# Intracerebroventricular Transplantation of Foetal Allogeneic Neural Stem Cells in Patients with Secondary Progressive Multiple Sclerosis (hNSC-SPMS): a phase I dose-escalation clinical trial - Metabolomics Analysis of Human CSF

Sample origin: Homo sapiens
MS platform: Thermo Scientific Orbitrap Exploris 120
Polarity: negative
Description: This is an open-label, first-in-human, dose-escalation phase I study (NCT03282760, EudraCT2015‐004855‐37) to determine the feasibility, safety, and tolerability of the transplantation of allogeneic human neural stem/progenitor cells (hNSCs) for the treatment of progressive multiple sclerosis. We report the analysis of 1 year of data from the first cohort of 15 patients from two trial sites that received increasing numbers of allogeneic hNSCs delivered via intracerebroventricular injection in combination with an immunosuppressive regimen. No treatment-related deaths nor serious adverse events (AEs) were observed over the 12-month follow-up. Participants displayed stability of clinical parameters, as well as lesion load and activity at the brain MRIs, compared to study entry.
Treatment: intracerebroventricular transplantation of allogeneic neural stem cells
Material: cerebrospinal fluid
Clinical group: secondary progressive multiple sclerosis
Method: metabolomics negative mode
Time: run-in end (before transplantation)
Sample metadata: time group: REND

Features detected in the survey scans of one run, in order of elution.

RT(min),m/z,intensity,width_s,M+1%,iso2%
1.86,267.1603,8.7e4,2,-,-
1.86,377.0761,7.9e4,3,-,-
1.87,302.0733,2.8e5,6,-,-
1.87,237.1132,2.1e5,1,-,-
1.87,297.1343,1.7e5,1,-,-
1.87,357.1555,9.1e4,1,-,-
1.87,343.1397,8.7e4,2,-,-
1.87,509.1187,7.3e4,6,-,-
1.87,343.1249,7.2e4,5,-,-
1.87,447.1343,1.4e6,1,21,-
1.87,201.1496,3.3e5,2,14,-
1.87,353.0316,2.4e5,4,13,49
1.87,160.9355,2.4e5,16,-,-
1.87,321.0807,2.0e5,6,-,-
1.87,278.0549,1.3e5,5,-,-
1.87,82.9542,9.5e4,6,-,-
1.87,291.1449,7.5e4,2,-,-
1.87,181.0358,1.6e6,1,-,-
1.87,207.1058,9.6e5,3,-,-
1.87,286.0826,6.6e5,6,-,-
1.87,300.1023,6.2e5,6,-,-
1.87,301.0957,5.7e5,6,-,-
1.87,339.0028,5.0e5,5,19,10
1.87,149.0096,3.6e5,1,-,-
1.87,182.0354,1.6e5,1,-,-
1.87,91.0220,1.6e5,2,-,-
1.87,482.2612,1.5e5,2,-,-
1.87,281.0882,1.3e5,6,-,-
1.87,445.1380,8.5e4,5,-,-
1.87,381.0474,8.0e4,3,-,-
1.87,356.0164,8.0e4,5,-,-
1.88,300.0983,6.5e5,6,-,-
1.88,114.9341,3.5e5,13,-,-
1.88,276.0578,3.4e5,6,-,-
1.88,121.0295,3.1e5,5,-,-
1.88,267.0726,2.3e5,6,-,-
1.88,310.1637,1.8e5,1,-,-
1.88,324.1793,1.0e5,1,-,-
1.88,403.2338,8.7e4,1,-,-
1.88,264.1581,8.0e4,1,-,-
1.88,129.0921,6.9e5,1,-,-
1.88,283.1551,1.5e5,1,-,-
1.88,327.1636,1.3e5,1,-,-
1.88,279.0481,1.2e5,5,-,-
1.88,269.1396,1.2e5,2,-,-
1.88,141.0921,1.0e5,2,-,-
1.89,321.1196,1.4e6,1,11,-
1.89,221.0671,8.4e5,6,9,-
1.89,225.0076,6.3e5,2,-,-
1.89,297.0751,6.2e5,1,-,-
1.89,443.1415,5.2e5,6,-,-
1.89,276.0538,4.1e5,6,-,-
1.89,262.0978,3.1e5,1,-,-
1.89,507.1216,2.2e5,17,40,-
1.89,278.0507,1.7e5,6,-,-
1.89,463.1126,1.6e5,8,-,-
1.89,222.0666,8.9e4,6,-,-
1.89,253.1445,3.7e5,1,-,-
1.89,135.0451,3.0e5,4,-,-
1.89,225.1496,2.8e5,1,-,-
1.89,301.1025,1.7e5,6,-,-
1.89,156.9909,1.4e5,23,-,-
1.89,587.3074,1.3e5,2,-,-
1.89,209.1547,1.1e5,1,-,-
1.89,135.0425,7.7e4,64,-,-
1.90,207.1058,1.2e6,1,-,-
1.90,320.1902,2.4e5,1,-,-
1.90,119.9470,9.4e4,14,-,-
1.90,329.1094,8.0e4,6,-,-
1.90,151.0401,1.5e6,1,8,-
1.90,199.1339,3.2e5,5,-,-
1.90,243.1602,2.8e5,2,-,-
1.90,136.0166,1.4e5,1,-,-
1.90,92.9280,1.1e5,9,-,-
1.91,174.8871,8.6e4,8,-,-
1.91,267.1238,7.7e4,2,-,-
1.91,182.9886,4.1e5,1,-,-
1.91,253.0933,2.0e5,9,-,-
1.91,389.2732,7.0e4,2,-,-
1.92,117.9287,7.3e5,10,9,-
1.92,146.0247,3.9e5,1,-,-
1.92,136.8631,1.1e5,3,-,-
1.92,208.1055,9.6e4,2,-,-
1.92,94.9251,7.4e4,9,-,-
1.92,279.0126,1.2e6,1,-,-
1.92,301.0056,7.8e5,1,-,-
1.92,288.0437,4.2e5,2,-,-
1.92,278.0150,3.8e5,1,-,-
1.92,289.0413,2.4e5,1,-,-
1.92,373.0451,2.1e5,2,-,-
1.92,302.0051,1.4e5,2,-,-
1.92,375.0245,1.4e5,2,-,-
1.92,144.0453,1.0e5,2,-,-
1.92,281.0095,9.1e4,2,-,-
1.92,298.0466,8.0e4,3,-,-
1.92,521.1372,2.4e5,17,-,-
1.92,335.0213,1.3e5,2,-,-
1.92,317.0370,1.2e5,2,-,-
1.92,116.9725,1.0e5,8,-,-
1.92,314.0825,9.2e4,8,-,-
1.92,256.8463,7.9e4,5,-,-
1.92,99.0084,7.7e4,22,-,-
1.93,212.0459,9.5e5,1,-,-
1.93,300.0255,6.6e5,2,-,-
1.93,353.0136,5.8e5,2,-,-
1.93,101.0244,4.7e5,5,-,-
1.93,91.0221,4.1e5,2,-,-
1.93,309.1381,3.6e5,1,-,-
1.93,315.0754,2.6e5,2,-,-
1.93,136.8631,2.3e5,2,-,-
1.93,235.1192,2.2e5,1,-,-
1.93,355.0105,2.2e5,2,-,-
1.93,74.9908,2.1e5,2,-,-
1.93,403.3064,1.6e5,5,-,-
1.93,375.1661,1.1e5,2,-,-
1.93,155.0714,8.1e4,9,-,-
1.93,302.0226,6.9e4,2,-,-
1.93,297.0751,1.1e6,1,-,-
1.93,359.0655,4.2e5,9,-,-
1.93,329.1970,2.3e5,2,-,-
1.93,193.0870,1.9e5,2,-,-
1.93,146.9660,1.2e5,15,-,-
1.93,227.2017,1.2e5,9,-,-
1.93,371.0839,9.6e4,4,-,-
1.93,128.0046,8.2e4,10,-,-
1.93,99.0452,7.6e4,9,-,-
1.94,262.0979,6.4e5,1,-,-
1.94,237.0620,4.6e5,1,-,-
1.94,80.9169,4.4e5,17,-,-
1.94,313.1144,1.7e5,9,-,-
1.94,169.0870,1.4e5,2,-,-
1.94,309.1531,1.3e5,2,-,-
1.94,159.9392,1.3e5,2,-,-
1.94,177.0407,1.3e5,2,-,-
1.94,205.0870,1.2e5,2,-,-
1.94,111.0452,1.0e5,3,-,-
1.94,238.1018,9.7e4,9,-,-
1.94,522.1376,9.3e4,17,-,-
1.94,209.1026,8.1e4,11,-,-
1.94,315.1450,7.1e4,8,-,-
1.94,279.0126,1.0e6,1,-,-
1.94,305.0315,8.7e5,2,-,-
1.94,291.0158,6.7e5,2,-,-
1.94,226.0072,6.4e5,1,-,-
1.94,181.0358,4.6e5,1,-,-
1.94,601.3231,4.5e5,2,29,-
1.94,144.0455,4.2e5,2,-,-
1.94,227.0412,3.7e5,1,-,-
1.94,269.0338,3.3e5,1,-,-
1.94,227.0219,3.1e5,2,-,-
1.94,167.0201,1.1e5,3,-,-
1.94,74.9900,9.5e4,2,-,-
1.94,181.0871,9.3e4,4,-,-
1.94,377.0036,8.5e4,4,-,-
1.94,261.9846,8.1e4,5,-,-
1.95,143.1078,8.4e5,1,-,-
1.95,222.1211,7.3e5,11,-,-
1.95,168.0302,6.2e5,1,-,-
1.95,227.0043,4.5e5,1,-,-
1.95,138.0196,2.7e5,1,-,-
1.95,319.1039,2.3e5,1,-,-
1.95,305.0882,1.6e5,1,-,-
1.95,271.1551,1.2e5,3,-,-
1.95,358.9932,1.1e5,3,-,-
1.95,401.2180,1.1e5,2,-,-
1.95,338.0602,6.8e4,8,-,-
1.95,201.1496,1.5e5,2,-,-
1.96,215.0328,1.4e5,6,-,-
1.96,182.9886,1.3e5,1,-,-
1.96,208.1055,9.2e4,4,-,-
1.96,273.0751,1.2e5,7,-,-
1.96,256.1919,1.1e5,1,-,-
1.96,327.2178,7.8e4,9,-,-
1.96,237.0984,1.0e6,10,-,-
1.96,301.0601,9.1e5,1,-,-
1.96,421.2232,5.4e5,1,-,-
1.96,407.2075,3.2e5,1,-,-
1.96,226.9869,2.3e5,1,-,-
1.96,235.0647,1.9e5,1,-,-
1.96,323.1686,1.6e5,2,-,-
1.96,163.0401,8.9e4,6,-,-
1.97,222.1248,1.2e6,11,-,-
1.97,379.1560,2.5e5,2,-,-
1.97,295.0859,1.7e5,7,-,-
1.97,369.1273,1.5e5,1,-,-
1.97,329.2334,1.4e5,2,-,-
1.97,223.1251,1.2e5,11,-,-
1.97,302.0592,1.1e5,2,-,-
1.97,238.0980,1.1e5,9,-,-
1.97,375.2755,1.0e5,11,-,-
1.97,171.8317,9.3e4,3,-,-
1.97,325.1660,9.0e4,2,-,-
1.97,359.1869,8.1e4,2,-,-
1.97,162.1037,7.3e4,5,-,-
1.97,279.1636,1.2e6,1,17,-
1.97,299.0264,9.3e5,1,-,-
1.97,136.8632,3.3e5,5,-,-
1.97,65.0145,2.0e5,2,-,-
1.97,339.1812,1.6e5,1,-,-
1.97,297.2071,7.7e4,1,-,-
1.98,117.9287,5.2e5,4,-,-
1.98,283.1039,4.5e5,11,-,-
1.98,445.2959,1.4e5,1,-,-
1.98,161.0608,1.2e5,2,-,-
1.98,305.2156,9.0e5,1,16,-
1.98,433.1404,3.2e5,2,-,-
1.98,277.1807,1.2e5,1,-,-
1.99,207.1058,1.5e6,4,-,-
1.99,161.1003,6.8e5,10,-,-
1.99,227.1653,1.4e5,2,-,-
1.99,332.1738,1.1e5,2,-,-
1.99,337.1843,9.6e4,2,-,-
1.99,212.8347,3.7e5,4,-,-
1.99,257.1758,3.4e5,3,-,-
1.99,227.7936,1.8e5,6,-,-
1.99,443.0657,1.5e5,1,-,-
1.99,216.8304,1.2e5,5,-,-
1.99,138.0197,1.1e5,1,-,-
2.00,223.7983,1.4e6,7,-,-
2.00,149.0608,1.3e6,2,9,-
2.00,221.8005,1.2e6,8,-,-
2.00,225.7958,7.5e5,8,-,-
2.00,134.8947,5.4e5,6,-,-
2.00,199.1340,5.1e5,3,-,-
2.00,150.0019,3.7e5,2,-,-
2.00,167.8367,2.6e5,8,-,-
2.00,125.8991,2.5e5,10,-,-
2.00,393.1716,2.4e5,1,-,-
2.00,169.8336,2.2e5,6,-,-
2.00,237.0440,1.5e5,1,-,-
2.00,407.1873,1.3e5,1,-,-
2.00,103.9567,1.3e5,9,-,-
2.00,236.8792,1.3e5,4,-,-
2.00,312.7311,1.1e5,4,-,-
2.00,239.0233,1.0e5,1,-,-
2.00,269.1759,7.8e4,5,-,-
2.00,397.2265,1.3e6,1,-,-
2.00,323.1899,4.0e5,1,-,-
2.00,421.2266,3.9e5,1,-,-
2.00,147.9465,3.9e5,9,-,-
2.00,214.8329,3.0e5,6,-,-
2.00,168.0302,2.5e5,1,-,-
2.00,114.9363,1.2e5,7,-,-
2.00,105.9549,8.1e4,8,-,-
2.00,818.5521,7.4e4,8,-,-
2.01,178.0768,5.1e5,1,-,-
2.01,261.0984,4.6e5,2,-,-
2.01,354.0126,2.7e5,1,-,-
2.01,149.9447,2.3e5,9,-,-
2.01,269.2122,1.2e5,13,-,-
2.01,353.0136,1.4e6,1,-,-
2.01,355.0106,6.8e5,1,-,-
2.01,318.0361,6.7e5,1,-,-
2.01,275.1141,5.2e5,2,-,-
2.01,319.0339,4.4e5,1,-,-
2.01,364.0413,4.0e5,1,-,-
2.01,365.0394,3.3e5,1,-,-
2.01,305.2250,3.1e5,2,18,-
2.01,321.1196,2.8e5,1,-,-
2.01,329.2882,2.7e5,7,-,-
2.01,415.2338,2.0e5,2,-,-
2.01,238.8774,8.7e4,4,-,-
2.01,258.1792,8.1e4,2,-,-
2.01,301.0058,1.1e6,1,-,-
2.01,409.2361,3.6e5,1,-,-
2.01,403.1968,2.7e5,1,-,-
2.01,302.0050,2.6e5,1,-,-
2.01,792.5759,2.4e5,9,54,-
2.01,313.0421,1.9e5,1,-,-
2.01,389.1816,1.6e5,1,-,-
2.01,805.7144,1.1e5,1,-,-
2.01,261.0805,1.1e5,2,-,-
2.01,248.0799,1.0e5,8,-,-
2.01,819.3848,9.3e4,1,-,-
2.01,314.7289,8.2e4,4,-,-
2.01,111.0452,8.0e4,2,-,-
2.01,445.1384,7.1e4,5,-,-
2.01,367.0293,7.1e4,1,-,-
2.01,482.2544,6.9e4,5,-,-
2.02,343.2125,1.3e6,2,19,-
2.02,445.2960,3.4e5,1,-,-
2.02,722.6872,1.9e5,1,78,-
2.02,211.1339,1.4e5,2,-,-
2.02,291.1602,8.9e4,2,-,-
2.02,856.6064,8.0e4,5,-,-
2.02,806.0489,7.8e4,2,-,-
2.02,237.0440,4.9e5,1,-,-
2.02,366.2218,4.8e5,4,-,-
2.02,335.1173,3.7e5,1,-,-
2.02,125.9003,3.4e5,11,-,-
2.02,175.0764,2.0e5,2,-,-
2.02,171.1391,1.2e5,9,-,-
2.02,898.5792,1.1e5,9,-,-
2.02,358.9933,8.8e4,2,-,-
2.02,347.0939,6.9e4,6,-,-
2.03,802.5603,1.5e6,10,48,-
2.03,708.3488,7.4e5,1,97,-
2.03,89.0244,7.2e5,2,-,-
2.03,307.1946,5.6e5,4,-,-
2.03,300.0257,5.6e5,2,-,-
2.03,259.1191,3.1e5,1,-,-
2.03,285.1707,3.0e5,2,-,-
2.03,335.1353,2.8e5,2,-,-
2.03,655.1593,2.0e5,8,56,-
2.03,223.0823,1.1e5,12,-,-
2.03,524.2996,9.2e4,1,-,-
2.03,411.2417,9.1e4,1,-,-
2.03,818.5922,1.6e6,8,45,15
2.03,337.2056,1.1e6,1,-,-
2.03,283.2643,8.2e5,22,-,-
2.03,842.5917,7.1e5,8,-,-
2.03,419.1514,5.1e5,11,-,-
2.03,302.0591,3.5e5,1,-,-
2.03,225.0321,3.1e5,1,-,-
2.03,303.0569,2.8e5,2,-,-
2.03,421.1483,2.7e5,11,-,-
2.03,316.0748,2.7e5,1,-,-
2.03,269.0339,2.0e5,1,-,-
2.03,167.0201,1.9e5,1,-,-
2.03,435.2516,1.5e5,2,-,-
2.03,281.2486,1.5e5,11,-,-
2.03,871.6902,1.1e5,7,-,-
2.03,309.1707,8.1e4,1,-,-
2.03,219.0878,8.0e4,8,-,-
2.03,870.6786,7.2e4,6,-,-
2.04,830.5920,9.5e5,10,51,17
2.04,374.0440,8.9e5,2,-,-
2.04,375.0419,7.0e5,2,22,-
2.04,804.5767,6.0e5,10,57,15
2.04,270.2075,6.0e5,1,-,-
2.04,277.1445,5.0e5,1,-,-
2.04,427.0324,3.4e5,2,23,49
2.04,868.6073,2.9e5,8,-,-
2.04,391.0557,2.0e5,2,-,-
2.04,870.6221,1.6e5,7,47,-
2.04,854.5916,1.4e5,10,54,-
2.04,893.6105,1.1e5,9,-,-
2.04,778.5595,1.1e5,9,-,-
2.04,804.6123,9.5e4,3,48,-
2.04,455.2675,9.3e4,6,-,-
2.04,138.9651,7.5e4,8,-,-
2.04,473.2827,9.8e5,1,-,-
2.04,152.0353,1.5e5,3,-,-
2.04,444.1420,1.1e5,6,-,-
2.04,433.0121,1.1e5,2,-,-
2.04,670.1755,7.6e4,4,-,-
2.04,833.6083,7.0e4,6,-,-
2.04,431.1770,6.9e4,4,-,-
2.04,815.6285,6.7e4,6,-,-
2.05,381.2316,7.4e5,1,-,-
2.05,417.2107,5.0e5,1,26,-
2.05,270.0785,2.9e5,1,-,-
2.05,793.5349,1.8e5,6,-,-
2.05,191.0714,1.4e5,4,-,-
2.05,366.2683,1.3e5,10,-,-
2.05,228.9905,9.3e4,14,-,-
2.05,421.2628,9.2e4,4,-,-
2.05,417.1557,9.0e4,2,-,-
2.05,275.1140,1.2e6,1,8,-
2.05,163.0765,9.9e5,1,8,-
2.05,89.0244,7.4e5,11,-,-
2.05,321.2106,4.3e5,1,-,-
2.05,317.0726,2.5e5,2,-,-
2.05,265.0933,1.4e5,1,-,-
2.05,730.1416,7.4e4,1,-,-
2.05,255.0546,1.3e6,1,-,-
2.05,215.1653,7.4e5,1,-,-
2.05,429.1801,4.6e5,9,-,-
2.05,357.1227,3.9e5,9,-,-
2.05,425.2579,3.5e5,1,-,-
2.05,226.0248,2.8e5,1,-,-
2.05,182.9549,2.3e5,9,-,-
2.05,256.0541,1.9e5,1,-,-
2.05,269.8895,1.6e5,6,-,-
2.05,283.0494,1.5e5,2,-,-
2.05,884.5634,9.9e4,6,-,-
2.06,357.0138,5.9e5,3,28,20
2.06,792.5318,3.7e5,6,-,-
2.06,136.8632,3.6e5,2,-,-
2.06,311.1173,3.0e5,8,-,-
2.06,469.2833,2.6e5,1,-,-
2.06,367.2618,2.6e5,7,-,-
2.06,805.1953,1.9e5,5,-,-
2.06,869.6108,1.5e5,7,-,-
2.06,136.9669,1.4e5,10,-,-
2.06,329.2334,1.2e5,2,-,-
2.06,418.3438,1.0e5,4,-,-
2.06,742.5383,9.4e4,5,-,-
2.06,470.2612,8.8e4,10,-,-
2.06,89.9410,8.1e4,9,-,-
2.06,138.8601,7.7e4,10,-,-
2.06,205.0721,7.6e4,1,-,-
2.06,389.2366,7.0e4,8,-,-
2.06,353.0313,1.5e6,2,-,-
2.06,291.0159,7.4e5,1,-,-
2.06,352.0333,5.9e5,2,-,-
2.06,305.0314,5.4e5,2,-,-
2.06,417.3221,3.9e5,12,-,-
2.06,247.8429,3.9e5,4,-,-
2.06,318.0536,3.0e5,2,-,-
